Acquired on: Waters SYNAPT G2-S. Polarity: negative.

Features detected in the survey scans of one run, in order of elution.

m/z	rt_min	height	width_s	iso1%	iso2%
322.908	0.24	4.2e2	20	-	-
446.897	0.37	4.3e2	28	-	-
145.061	0.71	1.3e3	24	-	-
119.035	0.77	2.1e3	17	-	-
124.007	0.77	1.1e3	17	-	-
142.051	0.85	2.4e3	13	-	-
113.024	0.85	2.2e3	17	-	-
133.050	0.85	1.8e3	13	-	-
141.019	0.85	1.5e3	17	-	-
115.003	0.85	1.3e3	17	-	-
111.252	0.85	4.7e2	20	-	-
153.030	0.91	1.4e3	12	-	-
254.854	0.91	6.4e2	20	-	-
253.916	0.99	1.0e3	17	-	-
396.998	0.99	9.0e2	20	-	-
196.883	0.99	3.5e2	17	-	-
464.958	1.05	2.4e3	12	-	-
151.025	1.05	1.6e3	20	-	-
354.928	1.05	1.2e3	42	-	-
228.938	1.05	1.0e3	17	-	-
319.887	1.05	4.2e2	17	-	-
212.001	1.05	4.0e2	40	-	-
382.967	1.05	3.2e2	24	-	-
249.005	1.10	1.8e3	15	-	-
248.967	1.10	1.8e3	15	-	-
292.955	1.10	1.6e3	25	-	-
213.000	1.10	1.3e3	20	-	-
199.940	1.10	1.1e3	20	-	-
160.060	1.10	8.9e2	32	-	-
370.900	1.10	7.0e2	33	-	-
338.083	1.18	2.4e3	24	-	-
188.055	1.18	1.7e3	28	-	-
354.924	1.18	1.0e3	28	-	-
463.096	1.18	1.0e3	17	-	-
418.983	1.18	8.8e2	28	-	-
284.085	1.18	7.3e2	24	-	-
139.039	1.18	4.6e2	24	-	-
115.040	1.18	3.2e2	17	-	-
236.967	1.24	1.7e3	17	-	-
291.014	1.24	1.4e3	28	-	-
